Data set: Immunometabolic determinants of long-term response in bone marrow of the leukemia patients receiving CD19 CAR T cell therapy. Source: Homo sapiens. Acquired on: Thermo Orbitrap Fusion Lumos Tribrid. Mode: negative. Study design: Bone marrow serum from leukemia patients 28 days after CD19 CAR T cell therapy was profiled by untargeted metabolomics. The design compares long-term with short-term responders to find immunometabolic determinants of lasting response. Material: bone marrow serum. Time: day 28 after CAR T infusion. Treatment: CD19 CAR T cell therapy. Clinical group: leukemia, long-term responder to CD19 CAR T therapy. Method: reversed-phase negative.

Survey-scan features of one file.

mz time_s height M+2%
543.0467 687 6.9e5 -
310.9945 687 6.3e5 -
493.0496 687 6.1e5 -
263.0121 687 5.0e5 -
571.0220 687 4.9e5 -
503.0343 687 4.8e5 -
541.0507 687 4.2e5 -
531.0469 687 4.1e5 -
495.0460 687 3.8e5 -
591.0097 687 3.8e5 -
315.0270 687 3.7e5 -
371.0141 687 1.2e6 -
305.0231 687 1.0e6 -
425.0245 687 8.0e5 -
190.9936 687 5.3e5 -
523.0404 687 5.0e5 -
591.0484 687 4.8e5 -
525.0560 687 4.6e5 -
186.9988 688 5.8e5 -
116.9957 689 5.0e5 -
545.4213 689 4.2e5 -
285.0164 689 3.5e5 -
228.9938 689 3.5e5 -
324.9917 689 1.0e6 -
278.9875 689 5.7e5 -
450.3676 689 3.3e5 -
589.0126 690 4.5e5 -
266.1511 690 3.6e5 -
132.9907 690 3.3e5 -
252.9907 691 7.4e5 -
557.0061 691 4.1e5 -
647.0158 691 3.8e5 -
465.3588 692 5.4e5 -
581.0446 692 3.5e5 -
641.0455 692 4.3e5 -
623.0163 692 4.3e5 -
571.0223 692 3.5e5 -
286.9761 693 4.5e5 -
243.0061 694 2.5e5 -
277.0101 694 2.4e5 -
581.2410 695 7.9e5 -
253.1346 695 4.7e5 -
572.9991 695 3.0e5 -
1167.5190 695 8.2e5 -
953.4372 695 5.2e5 -
691.0423 695 3.1e5 -
427.0404 696 3.0e5 -
693.0362 696 2.6e5 -
450.9843 696 2.5e5 -
453.3954 698 8.4e5 -
592.4669 698 6.2e5 -
475.3790 698 5.5e5 -
593.0253 698 3.4e5 -
609.0183 698 3.1e5 -
637.0331 698 2.7e5 -
437.1619 699 1.1e6 -
557.4575 699 7.3e5 -
157.0507 699 4.7e5 -
559.4728 699 4.0e5 -
575.0537 699 3.3e5 -
521.0437 699 3.3e5 -
545.0437 699 3.1e5 -
553.0319 699 2.9e5 -
317.0231 699 2.7e5 -
187.0612 699 2.7e5 -
460.9872 699 2.6e5 -
136.8917 699 6.2e5 -
520.4090 699 4.3e5 -
435.3482 699 4.1e5 -
537.0382 699 3.5e5 -
493.0495 699 3.5e5 -
423.0270 699 2.8e5 -
455.0340 699 2.7e5 -
599.0153 700 3.7e5 -
603.0096 700 2.9e5 -
536.9996 700 2.7e5 -
567.4631 701 1.1e6 -
253.0103 701 3.0e5 -
593.0059 701 3.4e5 -
469.0996 703 3.8e5 -
647.0156 703 3.0e5 -
228.9941 703 2.5e5 -
651.0268 704 3.3e5 -
425.3641 705 9.3e5 -
280.9844 705 7.8e5 -
441.3954 705 7.8e5 -
615.4612 705 7.4e5 -
545.4215 705 5.2e5 -
416.9810 705 2.5e5 -
591.0487 706 2.8e5 -
423.3850 707 3.2e5 -
616.4647 707 2.9e5 -
573.4526 708 1.1e6 -
178.2970 708 5.2e5 -
441.0363 709 2.3e5 -
521.4211 709 6.8e5 -
132.8678 709 3.8e5 -
531.0470 709 3.0e5 -
579.0090 709 2.8e5 -
174.9988 709 2.8e5 -
593.0254 709 2.5e5 -
539.4321 710 5.2e5 -
318.9825 712 7.0e5 -
319.0192 712 3.4e5 -
493.3901 712 3.4e5 -
117.9191 712 2.2e5 -
517.3883 713 3.4e5 -
525.0561 714 3.1e5 -
609.0184 714 3.1e5 -
581.0448 714 2.9e5 -
465.0551 714 2.8e5 -
493.0495 715 3.2e5 -
553.0319 715 2.8e5 -
515.0338 715 3.1e5 -
625.0505 715 2.9e5 -
277.0100 715 2.8e5 -
565.0316 715 2.8e5 -
589.0128 715 2.7e5 -
376.9857 716 9.6e5 -
567.4631 716 9.5e5 -
344.9798 716 5.3e5 -
356.9791 716 5.2e5 -
623.0171 716 4.9e5 -
307.0189 716 3.6e5 -
641.0455 716 3.6e5 -
547.4369 716 3.6e5 -
243.0061 716 3.5e5 -
545.0437 716 3.5e5 -
424.0114 716 3.4e5 -
621.0387 716 3.4e5 -
285.0164 716 3.3e5 -
128.9285 716 3.2e5 -
449.0434 716 3.2e5 -
540.9932 716 3.1e5 -
216.9895 716 2.9e5 -
645.0203 716 3.0e5 -
557.4576 718 3.1e5 -
593.0060 719 3.2e5 -
157.0506 719 2.9e5 -
132.8678 719 2.8e5 -
102.9320 719 2.4e5 -
397.3689 720 7.0e5 -
503.4107 720 2.5e5 -
159.0663 720 2.3e5 -
709.0330 720 2.3e5 -
185.0030 720 2.8e5 -
573.0381 723 2.8e5 -
130.9290 723 2.5e5 -
679.0209 723 2.5e5 -
665.0421 725 2.6e5 -
617.4768 725 8.9e5 -
525.0559 725 2.3e5 -
354.9831 726 6.9e5 -
435.9580 726 3.3e5 -
545.0435 727 2.4e5 -
555.4418 728 3.7e5 -
234.9835 728 2.3e5 -
322.9772 729 3.1e5 -
132.8678 729 2.7e5 -
176.9979 731 1.1e6 -
132.9907 731 3.0e5 -
401.0421 731 3.0e5 -
174.9988 731 3.0e5 -
709.0324 731 2.8e5 -
641.0456 731 2.8e5 -
521.4210 731 2.6e5 -
384.9927 731 1.1e6 -
693.0367 731 3.4e5 -
508.9867 731 3.0e5 -
618.4804 732 4.1e5 -
589.0129 732 3.7e5 -
525.0372 732 2.7e5 -
243.0061 732 2.5e5 -
677.0268 732 3.6e5 -
609.0183 732 3.1e5 -
253.0103 732 3.1e5 -
352.9861 733 7.8e5 -
529.4265 733 4.9e5 -
216.9893 733 3.3e5 -
545.0435 733 3.1e5 -
488.0238 733 3.1e5 -
587.0365 733 2.9e5 -
637.0119 733 2.8e5 -
597.0558 733 2.8e5 -
298.9942 735 8.5e5 -
134.8946 735 3.8e5 -
132.9907 735 3.5e5 -
423.0267 735 3.1e5 -
631.0415 735 3.1e5 -
805.5788 735 2.9e5 -
593.0249 735 2.9e5 -
317.0231 735 2.8e5 -
285.0164 735 2.6e5 -
503.4109 736 3.3e5 -
687.0310 736 3.2e5 -
462.9842 736 2.8e5 -
277.0100 736 2.8e5 -
455.0336 736 2.6e5 -
551.4683 737 3.4e5 -
370.9781 737 2.4e5 -
